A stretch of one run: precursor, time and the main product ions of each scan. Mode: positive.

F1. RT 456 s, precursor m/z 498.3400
strong (>30%): 186.0772 185.0764 184.0728 104.1065
medium (5-30%): 498.3436 480.3328 105.1098
weak (<5%): 106.1106

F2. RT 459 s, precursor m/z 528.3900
strong (>30%): 184.0727 104.1066
medium (5-30%): 510.3831
weak (<5%): 299.0027 231.8459 230.0160 107.9786 98.9265

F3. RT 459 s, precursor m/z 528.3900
strong (>30%): 511.3971 184.0490
medium (5-30%): 510.3949

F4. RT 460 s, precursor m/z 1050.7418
strong (>30%): 529.3988 522.3546 184.0730 104.1067
medium (5-30%): 511.3884 504.3439
weak (<5%): 523.3578 258.1096 124.9996

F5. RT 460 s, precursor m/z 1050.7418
strong (>30%): 529.3012 522.2496
medium (5-30%): 632.3998 625.3551 543.3314 536.2572 511.2984 504.2529
weak (<5%): 528.5294 523.2230

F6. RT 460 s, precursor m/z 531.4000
strong (>30%): 185.0764 184.0729 104.1066
medium (5-30%): 531.4022 513.3932 186.0772 105.1098
weak (<5%): 348.3384

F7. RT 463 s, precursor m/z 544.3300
strong (>30%): 485.2627 104.1066
medium (5-30%): 544.3362
weak (<5%): 339.2888 146.9816

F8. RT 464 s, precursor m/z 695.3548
strong (>30%): 677.8651 656.8902 655.8958 637.6128 479.4779 184.0891
medium (5-30%): 639.3743 638.5768 522.3704 415.2905

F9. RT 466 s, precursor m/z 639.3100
strong (>30%): 583.2482
medium (5-30%): 639.3115 582.2455 527.1855 526.1824 395.0907 394.0892
weak (<5%): 471.1224 393.0855 338.0263

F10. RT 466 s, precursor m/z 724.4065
strong (>30%): 637.3042 581.2417
medium (5-30%): 612.4819 529.2759 525.1728 184.0737
weak (<5%): 450.2609 429.6626 316.8723 185.1586

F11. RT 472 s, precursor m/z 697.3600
strong (>30%): 637.1721
medium (5-30%): 659.2007 639.4063 638.3166
weak (<5%): 680.3834 679.4750

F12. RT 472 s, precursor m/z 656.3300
strong (>30%): 639.3122 619.5778 597.3175 583.2470 526.1616 525.1603 473.3227 435.8172 184.0717 163.1288

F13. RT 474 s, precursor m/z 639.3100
strong (>30%): 583.2478 527.1849
medium (5-30%): 639.3108 582.2452 526.1825 395.0905 394.0891
weak (<5%): 525.1660 393.0851 338.0263

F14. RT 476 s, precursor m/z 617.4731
strong (>30%): 617.4650
medium (5-30%): 339.2304 337.2207
weak (<5%): 599.4263 338.2270 335.2083

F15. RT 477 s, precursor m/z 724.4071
strong (>30%): 724.4002 706.4557 675.5270 637.3522
medium (5-30%): 707.4659 690.4642 664.4100 663.4860 639.3435 621.1070

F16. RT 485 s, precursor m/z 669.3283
strong (>30%): 669.3315 613.2687 557.2058 369.1824
medium (5-30%): 313.1199 283.1092 245.0937 181.0260
weak (<5%): 501.1439 383.1982

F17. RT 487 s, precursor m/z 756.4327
strong (>30%): 669.3307 613.2678 369.1819
medium (5-30%): 557.2056 313.1190
weak (<5%): 383.1933 339.1701 283.1075 245.0935 181.0253

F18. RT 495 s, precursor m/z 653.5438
strong (>30%): 635.3737 595.4084 533.4180 373.1600
medium (5-30%): 636.4016 621.4131 617.5595 609.4810 375.1643 371.2171

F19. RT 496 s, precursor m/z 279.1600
strong (>30%): 261.2446 205.0443
medium (5-30%): 243.2148 223.2320 209.1386 151.1009 148.9870 137.0390 123.0639 95.0730

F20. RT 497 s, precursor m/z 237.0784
strong (>30%): 219.1501 104.0715
medium (5-30%): 205.0423 190.8057 177.1755 163.0678 160.1859 125.1160 122.0703 105.1232

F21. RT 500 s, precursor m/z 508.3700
strong (>30%): 104.0018
medium (5-30%): 490.3518 489.3452 449.2941 184.0630
weak (<5%): 491.4163 471.3384 431.3221 124.8829

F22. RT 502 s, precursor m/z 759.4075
strong (>30%): 401.2078
medium (5-30%): 701.3558 245.0929 241.0620 164.9198
weak (<5%): 677.4034 639.4550 301.1553 189.0305 184.0732

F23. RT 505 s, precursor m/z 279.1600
strong (>30%): 261.1896 204.9724
medium (5-30%): 243.1411 223.1012 209.0825 151.0657 148.9653 137.0495 123.0009 95.0570

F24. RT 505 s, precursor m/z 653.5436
strong (>30%): 373.1921 371.1750 185.0770 184.0727
medium (5-30%): 627.9013 621.3109 588.0619 375.1855 359.8176 135.9062

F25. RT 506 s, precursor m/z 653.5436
strong (>30%): 636.4089 635.4810 621.4717 373.1911
medium (5-30%): 617.4538 595.4584 593.2848 569.3655 511.2877 375.2520

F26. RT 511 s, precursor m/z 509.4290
strong (>30%): 509.4275 356.2946
medium (5-30%): 491.4548 478.3759 154.0872
weak (<5%): 477.4681 473.3826 448.2947 357.2377 123.0835

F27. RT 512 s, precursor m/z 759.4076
strong (>30%): 401.2076
medium (5-30%): 701.3540 677.3976 639.4573 283.2619 245.0934 241.0620 184.0733 164.9205
weak (<5%): 301.1520

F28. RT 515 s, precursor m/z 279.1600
strong (>30%): 261.1386 243.1873 204.9994 148.9392
medium (5-30%): 209.0528 195.0391 165.0933 151.1205 137.0287 123.0216

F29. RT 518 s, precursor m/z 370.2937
strong (>30%): 154.1221 122.9984
medium (5-30%): 339.3091 217.1523 199.0764 149.1209 81.0529
weak (<5%): 314.3133 311.3094 147.0924

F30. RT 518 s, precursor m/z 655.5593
strong (>30%): 377.1979 375.1808 301.2106
medium (5-30%): 502.3956 395.2092 393.2000 373.1654 285.7906 184.0719 104.9922

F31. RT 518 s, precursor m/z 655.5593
strong (>30%): 637.3730 620.3418 524.3687 375.2014 373.2279 301.3103
medium (5-30%): 599.3023 597.4184 573.5225 377.1398

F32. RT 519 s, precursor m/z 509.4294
strong (>30%): 356.2613
medium (5-30%): 491.4278 478.3867 449.2638 198.0526 154.0788
weak (<5%): 492.3217 490.7085 357.1964 123.1053

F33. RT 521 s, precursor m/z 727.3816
strong (>30%): 709.6743 669.3994 640.2787
medium (5-30%): 691.2661 668.5413 642.4670 639.3049 611.2440 584.2725 573.5255

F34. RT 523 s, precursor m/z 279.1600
strong (>30%): 261.2094 205.0056 148.9474
medium (5-30%): 243.1594 209.1504 195.1253 137.0778 109.0437 95.0498 81.0999

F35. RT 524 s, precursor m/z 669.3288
strong (>30%): 669.3301 613.2678 557.2051 369.1819 313.1194
medium (5-30%): 283.1088 245.0932 181.0257
weak (<5%): 501.1442 189.0308

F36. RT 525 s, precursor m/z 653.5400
strong (>30%): 373.1878
medium (5-30%): 529.3891 371.1707 184.0740
weak (<5%): 468.7330 442.8455 372.1756 253.0668 216.9435 138.1652

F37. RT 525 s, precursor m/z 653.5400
strong (>30%): 373.0916
medium (5-30%): 636.4641 635.4536 621.4150 617.4710 595.3530 545.3720 529.4229 447.2502
weak (<5%): 593.4662

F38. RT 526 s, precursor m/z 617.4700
strong (>30%): 339.1472 337.1560
medium (5-30%): 599.3714
weak (<5%): 335.1355

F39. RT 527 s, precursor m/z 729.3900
strong (>30%): 671.3415
medium (5-30%): 711.4990 693.4478 670.3840 669.2938 644.4453
weak (<5%): 712.4653 647.2281 643.4582 639.4517

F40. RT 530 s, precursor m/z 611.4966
strong (>30%): 593.4814 579.3022 558.4272 526.3409 418.3927 333.1001
medium (5-30%): 567.2776 553.2556 473.1573 355.9040

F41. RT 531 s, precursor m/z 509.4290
strong (>30%): 356.2334
medium (5-30%): 491.3210 478.4270 154.0799
weak (<5%): 492.4875 449.3336 448.3891 357.2478 123.0780

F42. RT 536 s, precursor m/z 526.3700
strong (>30%): 526.3766 185.0767 184.0731 104.1067
medium (5-30%): 508.3663 186.0774 105.1100
weak (<5%): 507.3622 343.3115

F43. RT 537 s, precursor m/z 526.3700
strong (>30%): 508.2908 507.2880 183.9423
medium (5-30%): 185.9870 184.9721
weak (<5%): 506.2706

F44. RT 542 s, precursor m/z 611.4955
strong (>30%): 593.5335 558.4045 418.3880
medium (5-30%): 594.3359 579.3913 576.5378 555.0497 553.5903 301.2370
weak (<5%): 524.3960

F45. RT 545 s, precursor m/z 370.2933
strong (>30%): 154.0613 123.0412
medium (5-30%): 339.2520 311.3010 243.2707 217.2514 199.1872 98.1332 95.0461
weak (<5%): 135.0826

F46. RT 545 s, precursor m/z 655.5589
strong (>30%): 524.3707 375.1813 184.0723 104.1065
medium (5-30%): 597.3997 506.3606 373.1660 361.6684 357.8407 178.8726

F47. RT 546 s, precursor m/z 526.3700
strong (>30%): 526.3762 185.0765 184.0730 104.1066
medium (5-30%): 508.3653 186.0773 105.1099
weak (<5%): 343.3112

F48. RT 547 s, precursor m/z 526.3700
strong (>30%): 508.2941
medium (5-30%): 507.3260 185.9788 184.9935 183.9866
weak (<5%): 506.2584

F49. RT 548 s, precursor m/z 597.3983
strong (>30%): 219.1689
medium (5-30%): 580.3135 579.5302 565.3848
weak (<5%): 524.1639 203.1777

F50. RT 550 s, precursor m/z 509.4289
strong (>30%): 478.3025 356.1917 154.0178
medium (5-30%): 491.3139 449.3008 357.1803
weak (<5%): 490.4827 368.2897 123.0421

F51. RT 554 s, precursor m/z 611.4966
strong (>30%): 526.2869 465.2339 151.0750
medium (5-30%): 483.3733 418.3738 167.9791 152.0781
weak (<5%): 473.3429 311.1036 175.0747

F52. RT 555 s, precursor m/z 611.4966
strong (>30%): 558.2687 526.2153 418.3204
medium (5-30%): 594.3673 593.4092 579.4491 527.2113 442.2772 417.3915
weak (<5%): 551.3097

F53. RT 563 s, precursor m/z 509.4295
strong (>30%): 356.2697
medium (5-30%): 491.3171 478.3543 357.2440 154.0806
weak (<5%): 479.4092 477.3058 451.2780 368.3137

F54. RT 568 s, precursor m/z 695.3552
strong (>30%): 637.3735
medium (5-30%): 677.4977 665.3759 635.3360 634.5054 620.6168 610.0864 597.4609 453.3435 413.2702

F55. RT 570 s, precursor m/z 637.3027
strong (>30%): 581.2173 393.0653
medium (5-30%): 525.1472 469.1094 413.0453 356.2567 336.9703 200.0865
weak (<5%): 619.3901 355.2604

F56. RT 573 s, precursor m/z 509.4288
strong (>30%): 509.4295 356.2725
medium (5-30%): 491.2986 478.3770 435.2097 154.0733
weak (<5%): 451.2077 357.1877 270.8665 123.0798

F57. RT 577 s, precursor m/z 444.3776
strong (>30%): 425.9239 386.2953 362.9787 341.0491
medium (5-30%): 427.3305 385.2583 342.3143 237.1592 218.1897 135.9014

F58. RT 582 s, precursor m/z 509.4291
strong (>30%): 478.3451 356.2367
medium (5-30%): 491.4406 154.0522
weak (<5%): 492.3172 479.5181 449.3642 395.3373 240.1257

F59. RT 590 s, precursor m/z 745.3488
strong (>30%): 727.4293 687.3616
medium (5-30%): 728.6620 686.4815 685.4608 663.4922 660.4120
weak (<5%): 628.9067 600.3550 503.4777

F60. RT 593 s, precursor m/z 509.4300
strong (>30%): 356.2758
medium (5-30%): 491.5131 478.3385 449.4082 154.0621
weak (<5%): 492.3806 395.3506 357.2476 123.0633

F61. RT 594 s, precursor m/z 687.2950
strong (>30%): 631.2335 575.1710 387.1478
medium (5-30%): 687.2952 519.1083 331.0850 198.9917
weak (<5%): 275.0229 245.0939 239.0465

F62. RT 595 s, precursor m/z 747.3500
strong (>30%): 633.2178 274.0339 184.0733
medium (5-30%): 628.0146 540.5279 535.9251 158.9362 124.8320

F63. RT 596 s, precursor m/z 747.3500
strong (>30%): 729.3555 715.3768 689.4312 688.6978 662.2783
medium (5-30%): 739.0990 730.4855 687.4183 665.2452 631.0559

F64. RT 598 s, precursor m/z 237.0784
strong (>30%): 219.1338 104.0544
medium (5-30%): 205.2412 195.1060 138.1024 135.9158 124.9937 123.0349 122.1609 95.0263

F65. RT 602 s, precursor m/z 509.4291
strong (>30%): 356.2607
medium (5-30%): 491.3574 478.3568 449.2855 154.0983
weak (<5%): 395.4335 123.0818

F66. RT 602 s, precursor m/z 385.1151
strong (>30%): 163.0602
medium (5-30%): 299.0612 281.0508 181.0707 149.0445
weak (<5%): 385.1188 297.0456 237.0792 147.0656

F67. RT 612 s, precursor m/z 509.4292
strong (>30%): 478.4550 356.2590
medium (5-30%): 491.2669 154.0504
weak (<5%): 477.4726 459.3982 449.2023 395.3711 357.2810 123.0956

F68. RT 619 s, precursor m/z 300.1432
strong (>30%): 283.2533 242.0997 241.2052
medium (5-30%): 258.2196 240.2281 227.1662 200.0240 192.1482 187.2099 171.1239

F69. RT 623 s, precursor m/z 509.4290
strong (>30%): 478.3673 356.2690
medium (5-30%): 491.3864 154.0904
weak (<5%): 490.5846 477.3941 449.3858 397.0954 357.2353 123.1212

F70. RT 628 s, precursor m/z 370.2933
strong (>30%): 154.1088 123.0489
medium (5-30%): 339.4128 311.3255 217.1788 199.1720 98.0607 95.1035
weak (<5%): 352.1602 310.3769

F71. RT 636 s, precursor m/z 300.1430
strong (>30%): 283.1807 282.1412 242.2572 241.0619 232.2780 214.7757 200.0744 199.0206 155.1017 108.0220

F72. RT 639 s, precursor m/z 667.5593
strong (>30%): 618.4472 597.7994 591.7736 556.3831 526.1826 466.2488 354.1721 297.0663 270.2804 190.0588

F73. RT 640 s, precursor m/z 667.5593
strong (>30%): 650.3602 635.3394 631.3285 609.1509 607.3731 591.1709 585.0748
medium (5-30%): 551.1672 444.3200 228.2435

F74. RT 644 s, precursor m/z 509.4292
strong (>30%): 356.2428 154.0614
medium (5-30%): 491.2360 478.4450
weak (<5%): 477.3988 459.3807 451.2572 357.3123 123.0627

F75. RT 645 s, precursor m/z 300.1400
strong (>30%): 283.0927 258.1537 245.1648 226.2682 200.1530 199.0718 114.8737 106.0397
medium (5-30%): 281.0461 99.0715

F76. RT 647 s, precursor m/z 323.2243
strong (>30%): 306.1978 305.1684 295.1591 286.9131 281.0378 263.1294
medium (5-30%): 267.1790 245.0148 238.9802 196.9742

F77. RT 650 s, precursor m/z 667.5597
strong (>30%): 650.4339 649.4055 609.3583 607.2893 583.1927 582.2172
medium (5-30%): 635.3859 551.3613 289.2709 228.0196

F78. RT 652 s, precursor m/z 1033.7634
strong (>30%): 997.7327
medium (5-30%): 998.7221 975.6548 973.5858 951.3506 949.3242 948.4940 918.4774 727.1701 685.5889

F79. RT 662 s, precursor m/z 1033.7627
strong (>30%): 998.6415 997.6500 975.5037 949.1028
medium (5-30%): 1002.7675 989.0986 974.3390 918.3199 721.5184 645.6458

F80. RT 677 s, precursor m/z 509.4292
strong (>30%): 356.2094
medium (5-30%): 478.3424 154.0469
weak (<5%): 491.3289 449.2661 357.3387 123.0003

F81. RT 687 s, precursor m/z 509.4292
strong (>30%): 356.1900 154.0542
medium (5-30%): 478.3120 357.3201
weak (<5%): 491.4657 479.3833 449.3241 123.0815

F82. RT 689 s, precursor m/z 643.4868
strong (>30%): 341.2053 339.1904
medium (5-30%): 546.7014 514.8099 487.2228 479.2620 462.0184 215.1223 147.9039 135.8612

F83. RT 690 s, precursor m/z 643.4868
strong (>30%): 626.6101 625.4039 585.3794 341.1925 339.2136
medium (5-30%): 612.8959 611.5889 561.2827 553.2870 342.2508

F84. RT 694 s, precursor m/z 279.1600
strong (>30%): 204.9938
medium (5-30%): 261.1849 243.2019 223.1765 166.9305 151.1001 148.9269 137.0669 123.1146 95.0574

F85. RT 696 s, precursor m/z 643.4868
strong (>30%): 626.3765 584.4755 481.1384 396.4828 345.1236 341.2053 314.9960 305.8540 263.9391 215.1292

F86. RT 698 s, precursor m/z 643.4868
strong (>30%): 635.0145 626.5200 625.5026 585.2184 583.3429 561.3577 339.3723
medium (5-30%): 624.5358 558.4081 553.2102

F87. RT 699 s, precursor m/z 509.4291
strong (>30%): 509.4284 356.2565
medium (5-30%): 478.3316 154.1078
weak (<5%): 492.4473 491.4211 479.4869 473.3708 357.2961 123.0154

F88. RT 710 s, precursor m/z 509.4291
strong (>30%): 460.0916 453.0599 356.2231
medium (5-30%): 478.3794 459.2266 238.0457 237.0552 222.9984 154.0963
weak (<5%): 454.0629

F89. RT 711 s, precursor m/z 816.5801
strong (>30%): 799.4689 557.2095 541.2994 327.1969
medium (5-30%): 798.5404 687.2935 669.3318 651.4149 559.2811 429.2027

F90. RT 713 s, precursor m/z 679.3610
strong (>30%): 662.4011 661.3990 621.3946 619.4055
medium (5-30%): 660.6638 597.1652 594.2835 561.3625 494.5573 256.3083

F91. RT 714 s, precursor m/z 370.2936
strong (>30%): 199.0613 154.1169 123.0472
medium (5-30%): 352.2807 339.3660 311.3553 203.2065 98.0144 81.0735
weak (<5%): 161.0782

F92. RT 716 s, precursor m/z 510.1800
strong (>30%): 239.0752 238.0793 237.0788
weak (<5%): 461.1327 454.1248 453.1234 356.2787 313.0947 223.0518 154.1584

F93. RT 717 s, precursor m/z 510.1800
strong (>30%): 460.9839
medium (5-30%): 356.1738 238.9818 237.9969 236.9946
weak (<5%): 478.3565 154.0151

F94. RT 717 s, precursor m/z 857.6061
strong (>30%): 839.4527 799.3801 798.3456 797.2087 775.5461 772.2061 741.2852
medium (5-30%): 814.9443 683.4395 485.1058

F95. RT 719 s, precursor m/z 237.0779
strong (>30%): 219.1441 104.0115
medium (5-30%): 218.0904 177.0988 172.0282 159.9905 139.1266 122.0694 104.9761
weak (<5%): 135.9679

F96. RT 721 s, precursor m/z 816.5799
strong (>30%): 799.4688 669.2965 557.2017 541.3012 327.1686
medium (5-30%): 798.6997 687.3353 651.4055 559.2786 429.2158

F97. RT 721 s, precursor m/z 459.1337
strong (>30%): 237.0789
medium (5-30%): 355.0689 281.0505 221.0838 163.0601
weak (<5%): 299.0605 285.0091 266.9983 181.0707 149.0444

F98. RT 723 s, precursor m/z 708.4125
strong (>30%): 650.4750 623.4038 621.3085 473.5678
medium (5-30%): 688.2792 567.6678 399.7605 297.3323 151.1265 140.0030

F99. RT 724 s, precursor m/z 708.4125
strong (>30%): 691.4977 648.7102 626.3903 623.4647 621.3019
medium (5-30%): 672.3985 650.4943 625.4877 622.7495 175.1321

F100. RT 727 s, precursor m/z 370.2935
strong (>30%): 154.0981 123.0294
medium (5-30%): 352.2969 339.2492 217.0642 199.1037 98.1054 81.0231
weak (<5%): 311.2096 95.1313

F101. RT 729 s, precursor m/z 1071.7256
strong (>30%): 1054.6449 1053.5049 1035.4600 1027.2047 1013.3247 990.1813 986.2691 953.4322
medium (5-30%): 1033.3184 541.4214

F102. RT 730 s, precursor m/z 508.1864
strong (>30%): 459.0807 237.0003
medium (5-30%): 491.3866 490.5197 489.4877
weak (<5%): 499.7073 458.1591 311.1985

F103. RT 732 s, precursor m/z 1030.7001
strong (>30%): 1013.5818 883.4156 771.3646 755.4390 541.3170 327.2095
medium (5-30%): 865.4225 643.3876 557.2687 429.1944

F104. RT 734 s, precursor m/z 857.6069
strong (>30%): 825.5625 799.5926 798.8824 797.3943 772.2899
medium (5-30%): 839.6589 775.2772 745.4553 741.5068 429.1592

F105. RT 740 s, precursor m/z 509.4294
strong (>30%): 356.1962 154.0383
medium (5-30%): 491.3240 478.3235
weak (<5%): 492.3842 479.3007 459.9709 451.3874 357.2014 123.0380

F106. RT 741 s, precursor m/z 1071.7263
strong (>30%): 1071.7135 1054.0073 1014.2189 1013.3753 1011.2681 989.2787 987.3389 986.4927 985.3898 866.6120

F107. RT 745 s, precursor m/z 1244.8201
strong (>30%): 1097.5020 985.4545 969.5116 771.3358 755.4995 541.2843
medium (5-30%): 1079.5139 857.4139 643.2746 327.1745

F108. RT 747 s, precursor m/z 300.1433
strong (>30%): 282.2279 263.7558 237.2308 183.1396 172.1461 165.0998 106.0878
medium (5-30%): 240.3032 188.9697 80.9557

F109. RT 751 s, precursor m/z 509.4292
strong (>30%): 356.2508 154.0909
medium (5-30%): 478.3804
weak (<5%): 491.3561 449.3194 357.1164 123.1316

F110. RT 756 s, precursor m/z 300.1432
strong (>30%): 300.1450
medium (5-30%): 283.2056 282.2799 243.0314 224.1863 215.0333 213.0346 166.1733 155.0984 107.9556

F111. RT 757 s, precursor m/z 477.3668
strong (>30%): 460.2379 459.2072
medium (5-30%): 468.8226 445.2994 441.3651 418.4408 392.9142 356.9802 341.0940 285.1992

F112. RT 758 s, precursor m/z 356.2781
strong (>30%): 140.1085 123.0159
medium (5-30%): 339.2764 338.1630 299.0698 297.2872 296.3588 269.1677 249.1999 185.0412

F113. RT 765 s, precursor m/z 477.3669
strong (>30%): 460.3289 459.4554
medium (5-30%): 468.7727 445.3195 417.0744 391.8416 365.0562 350.2015 275.1162 243.0568

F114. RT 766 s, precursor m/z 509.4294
strong (>30%): 478.3578 356.2488 154.0693
medium (5-30%): 492.3587 357.1686
weak (<5%): 491.3974 451.4204 449.3434 155.0681 123.0347

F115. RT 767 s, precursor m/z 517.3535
strong (>30%): 499.3796
medium (5-30%): 485.3698 481.3966 467.5049 459.2253 457.3206 391.2382 331.1808
weak (<5%): 432.0251 387.3140

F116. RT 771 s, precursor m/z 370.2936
strong (>30%): 370.2883 282.1406 199.1028 154.1509 123.0629
medium (5-30%): 311.2534 281.0544 149.0450 148.1123 146.9726

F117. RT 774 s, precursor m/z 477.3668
strong (>30%): 460.2963 459.3762
medium (5-30%): 458.3748 445.1198 442.2317 435.4393 419.1429 417.2665 395.0116 360.9571

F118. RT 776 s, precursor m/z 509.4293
strong (>30%): 478.4013 356.2176
medium (5-30%): 492.4087 357.1746 154.0483
weak (<5%): 491.3413 449.1930 438.2961 122.9785

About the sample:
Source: Homo sapiens
MS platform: LTQ Velos ETD
Study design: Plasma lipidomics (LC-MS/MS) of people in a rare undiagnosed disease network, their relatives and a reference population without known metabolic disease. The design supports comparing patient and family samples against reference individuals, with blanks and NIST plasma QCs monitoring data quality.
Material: blood plasma
Method: LC-MS/MS lipidomics positive mode
Clinical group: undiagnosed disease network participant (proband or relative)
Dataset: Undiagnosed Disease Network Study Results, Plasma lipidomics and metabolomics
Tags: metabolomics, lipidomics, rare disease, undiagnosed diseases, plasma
